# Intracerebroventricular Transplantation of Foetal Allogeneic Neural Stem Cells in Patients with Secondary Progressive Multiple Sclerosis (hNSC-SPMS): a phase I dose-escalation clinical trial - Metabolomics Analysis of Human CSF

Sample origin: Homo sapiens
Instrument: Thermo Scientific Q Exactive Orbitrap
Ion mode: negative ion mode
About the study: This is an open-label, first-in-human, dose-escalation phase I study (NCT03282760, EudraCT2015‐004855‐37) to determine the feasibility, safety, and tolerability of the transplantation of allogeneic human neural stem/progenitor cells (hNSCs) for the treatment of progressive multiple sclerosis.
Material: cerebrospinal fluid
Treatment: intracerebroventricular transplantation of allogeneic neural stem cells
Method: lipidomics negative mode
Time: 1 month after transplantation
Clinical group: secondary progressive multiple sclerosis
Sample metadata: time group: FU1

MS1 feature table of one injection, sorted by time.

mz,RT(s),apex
463.328,141,5.7e4
565.018,141,5.7e4
284.992,141,4.1e4
241.181,141,3.9e4
170.081,141,3.4e4
390.266,141,3.3e4
453.091,141,3.2e4
183.077,141,2.9e4
162.066,141,1.9e4
274.972,142,1.0e5
488.108,142,6.7e4
432.305,142,6.2e4
506.015,142,6.2e4
623.125,142,6.2e4
821.116,142,5.5e4
583.028,142,5.0e4
659.026,142,4.9e4
731.066,142,4.8e4
507.014,142,3.8e4
204.114,142,2.4e4
472.066,142,6.8e4
221.129,142,5.3e4
436.205,142,4.8e4
345.032,142,4.6e4
491.089,142,4.0e4
566.017,142,3.5e4
255.658,142,2.9e4
397.245,142,2.7e4
270.181,142,2.6e4
227.165,142,2.3e4
154.098,142,2.1e4
371.120,143,4.8e4
655.421,144,7.8e4
358.994,144,6.8e4
473.109,144,5.3e4
508.140,144,2.9e4
161.071,144,2.6e4
157.061,145,2.7e4
301.041,145,8.3e4
222.318,145,6.5e4
598.081,145,6.0e4
600.129,145,4.9e4
242.039,146,9.9e4
228.160,146,7.5e4
269.151,146,7.5e4
179.904,146,7.3e4
242.176,146,6.2e4
203.029,146,5.8e4
316.058,146,4.9e4
157.086,146,3.5e4
422.849,146,3.3e4
638.034,147,1.0e5
430.017,147,9.1e4
639.033,147,7.0e4
664.054,147,5.7e4
343.037,147,4.9e4
374.062,147,4.2e4
184.097,147,3.8e4
158.081,147,2.3e4
317.072,147,9.3e4
506.051,147,8.6e4
148.076,147,6.9e4
464.097,147,4.8e4
554.346,147,4.6e4
573.090,148,3.3e4
323.047,148,6.9e4
163.087,148,6.3e4
212.129,148,5.7e4
599.130,149,7.1e4
600.110,149,7.0e4
436.206,149,6.6e4
261.042,149,1.1e5
321.063,149,1.1e5
259.119,149,7.1e4
434.012,149,6.5e4
185.117,149,2.4e4
477.249,150,6.7e4
451.023,150,6.6e4
526.090,150,5.0e4
390.312,150,4.6e4
182.082,151,7.5e4
327.094,151,5.9e4
283.166,151,1.2e5
613.076,151,1.1e5
253.075,151,9.3e4
223.145,151,9.1e4
748.146,151,7.0e4
257.240,151,6.7e4
157.097,151,6.0e4
356.996,151,4.1e4
439.069,152,1.2e5
529.103,154,9.4e4
502.088,154,8.3e4
238.956,154,7.1e4
192.980,154,5.3e4
460.837,155,1.2e5
461.389,155,1.2e5
355.999,155,1.1e5
154.086,155,1.0e5
530.137,155,9.9e4
210.066,155,6.1e4
180.102,155,4.5e4
179.082,155,4.1e4
130.040,155,4.1e4
141.066,155,3.9e4
168.040,156,6.6e4
152.009,156,4.4e4
583.028,156,6.4e4
185.154,157,8.7e4
303.003,157,7.1e4
203.029,157,4.3e4
673.149,158,9.4e4
911.186,158,8.4e4
182.082,158,4.9e4
849.220,158,1.1e5
279.233,159,8.8e4
417.323,159,1.2e5
436.206,159,9.3e4
313.657,159,8.2e4
297.581,159,6.4e4
209.129,160,5.1e4
140.070,161,1.1e5
1001.215,161,1.0e5
575.106,161,1.0e5
699.076,161,9.1e4
407.265,161,8.3e4
228.160,161,7.9e4
822.165,161,7.3e4
211.108,161,3.8e4
333.138,161,1.0e5
660.028,161,8.2e4
306.961,161,6.8e4
613.076,162,1.1e5
232.924,162,1.1e5
359.012,162,1.0e5
585.100,163,1.2e5
390.313,163,6.5e4
179.904,165,1.1e5
371.121,165,1.0e5
243.035,165,9.0e4
137.026,165,4.5e4
206.996,167,1.2e5
218.006,167,1.1e5
803.106,167,7.4e4
159.975,167,4.7e4
143.107,167,3.9e4
477.249,167,1.1e5
391.019,167,7.0e4
319.034,168,7.3e4
239.445,169,1.2e5
311.295,169,9.3e4
338.991,169,7.4e4
165.261,170,9.4e4
242.176,170,8.8e4
146.965,171,1.0e5
372.048,172,8.8e4
737.093,173,1.2e5
530.136,173,1.1e5
1116.211,173,9.6e4
208.976,173,7.9e4
316.058,174,8.7e4
141.066,174,4.0e4
151.012,175,7.7e4
164.819,175,6.9e4
659.026,177,1.2e5
1000.256,177,1.0e5
511.117,177,8.0e4
805.161,177,7.8e4
822.166,178,8.0e4
171.102,178,4.4e4
747.387,178,8.3e4
139.086,178,3.5e4
533.155,179,1.2e5
613.077,179,1.0e5
223.145,179,6.6e4
339.327,179,6.2e4
286.166,179,4.7e4
222.125,179,4.4e4
201.935,179,3.9e4
283.029,179,3.5e4
438.822,179,3.3e4
148.076,179,7.0e4
222.683,179,6.5e4
397.332,179,5.8e4
433.067,179,2.9e4
170.081,179,2.6e4
176.082,179,2.5e4
655.067,180,1.1e5
687.114,180,8.9e4
390.313,180,7.9e4
203.029,180,3.5e4
236.140,180,2.7e4
163.061,181,4.8e4
228.966,181,4.0e4
771.116,181,1.1e5
305.964,181,9.5e4
232.924,181,9.5e4
522.323,181,8.7e4
598.155,181,6.6e4
681.149,181,5.6e4
1207.256,181,5.3e4
715.054,181,4.8e4
1147.276,182,1.1e5
453.037,182,1.0e5
539.093,182,9.4e4
657.141,182,8.7e4
479.072,182,7.4e4
659.138,182,6.6e4
414.998,182,6.3e4
343.053,182,6.3e4
699.149,182,6.3e4
519.838,182,6.1e4
710.165,182,5.5e4
317.019,182,5.4e4
703.144,182,5.3e4
884.113,182,5.2e4
693.123,182,4.8e4
658.141,183,8.8e4
389.095,183,7.5e4
641.014,183,6.6e4
735.064,183,6.4e4
725.125,183,6.1e4
210.066,183,6.0e4
753.103,183,5.6e4
754.104,183,4.3e4
1358.274,183,4.3e4
306.961,183,4.1e4
563.130,183,4.0e4
1267.228,183,3.9e4
207.087,183,3.1e4
204.114,183,2.2e4
685.175,184,9.9e4
717.106,184,7.1e4
756.134,184,7.1e4
1343.208,184,6.6e4
641.107,184,5.9e4
713.055,184,5.1e4
1207.245,184,5.1e4
738.093,184,4.3e4
733.118,184,3.6e4
727.107,184,3.2e4
807.104,184,3.1e4
831.083,184,7.7e4
283.086,184,4.7e4
297.280,185,4.0e4
686.173,186,5.0e4
729.088,186,3.3e4
149.198,186,2.9e4
585.046,186,2.7e4
639.037,186,2.7e4
732.119,186,2.4e4
222.680,186,9.7e4
449.061,186,5.3e4
460.082,186,5.0e4
163.087,186,4.1e4
239.445,186,2.8e4
705.097,187,2.0e4
840.576,187,1.8e4
716.126,187,3.0e4
715.126,187,2.7e4
653.144,187,2.6e4
411.348,188,2.7e4
375.294,188,1.4e4
729.142,188,1.1e5
721.125,188,1.1e5
387.061,188,4.1e4
327.094,188,4.0e4
685.149,188,3.5e4
688.114,188,3.3e4
670.176,188,2.7e4
871.165,188,1.5e4
819.138,189,2.3e4
657.159,189,2.0e4
730.089,189,1.7e4
509.047,189,1.6e4
501.088,189,1.4e4
166.098,189,1.3e4
625.149,189,8.5e4
688.145,189,2.4e4
161.045,189,1.7e4
815.179,189,1.6e4
727.109,189,2.9e4
202.029,189,2.8e4
661.126,189,2.7e4
662.126,189,1.9e4
207.087,189,1.7e4
915.600,190,4.0e4
669.175,190,3.8e4
463.060,190,3.5e4
861.091,190,2.9e4
234.125,190,1.6e4
639.037,190,1.6e4
242.061,190,1.5e4
337.312,190,9.9e4
806.104,190,6.8e4
761.150,190,5.4e4
921.134,190,3.1e4
656.158,190,2.4e4
953.123,190,2.4e4
954.123,190,2.3e4
204.114,190,1.6e4
432.124,190,1.5e4
425.364,191,3.6e4
875.145,191,1.8e4
227.140,191,1.2e4
460.092,192,1.7e4
208.109,192,1.9e4
250.156,192,1.7e4
521.101,192,5.8e4
224.129,192,2.1e4
219.114,192,1.7e4
164.071,192,1.5e4
235.145,192,1.4e4
188.082,192,1.4e4
206.093,192,1.4e4
789.146,193,6.0e4
790.145,193,5.9e4
381.374,193,1.4e4
791.143,193,4.8e4
669.142,193,2.3e4
253.156,193,1.3e4
199.108,193,1.3e4
857.094,194,7.7e4
210.124,194,1.7e4
175.087,194,1.2e4
977.189,194,1.2e4
655.090,194,5.2e4
894.206,194,4.2e4
867.188,194,2.8e4
827.175,194,2.7e4
325.311,194,2.7e4
877.216,194,1.9e4
862.091,194,1.4e4
877.144,194,1.3e4
869.187,195,3.7e4
783.114,195,3.7e4
868.188,195,2.6e4
878.216,195,2.3e4
715.052,195,1.8e4
177.103,195,1.6e4
956.155,195,6.1e4
931.133,195,4.3e4
930.135,195,3.1e4
929.133,195,3.0e4
439.379,195,2.2e4
960.150,195,1.5e4
759.567,195,1.3e4
194.093,195,1.5e4
211.134,195,1.3e4
285.027,196,1.5e4
229.144,196,1.2e4
432.124,196,1.5e4
317.977,196,1.4e4
154.098,197,1.6e4
220.109,197,1.4e4
270.146,197,1.3e4
227.029,197,1.1e4
782.115,198,6.9e4
365.032,198,2.0e4
161.071,198,1.5e4
265.156,198,1.3e4
193.098,198,2.8e4
161.045,198,1.9e4
271.941,198,1.8e4
167.044,198,1.1e4
198.124,198,1.0e4
339.327,198,7.0e4
460.081,198,1.8e4
166.098,198,1.3e4
189.103,198,1.2e4
381.010,198,1.1e4
729.179,199,8.6e4
730.178,199,7.3e4
732.177,199,2.3e4
229.930,199,1.4e4
196.097,199,1.4e4
378.985,199,1.2e4
159.077,199,9.1e3
359.015,199,1.1e5
615.161,199,1.6e4
211.919,199,1.1e4
212.948,199,1.1e4
343.037,200,9.2e4
329.022,200,3.4e4
563.130,200,2.3e4
767.206,200,1.9e4
172.993,200,1.9e4
241.156,200,1.7e4
160.097,200,1.1e4
215.093,200,1.1e4
533.352,200,4.2e4
194.981,200,2.7e4
453.395,200,1.8e4
237.124,200,1.5e4
156.102,200,1.5e4
254.949,200,1.4e4
185.093,200,1.3e4
135.055,200,1.0e4
283.029,200,8.0e4
761.584,200,3.2e4
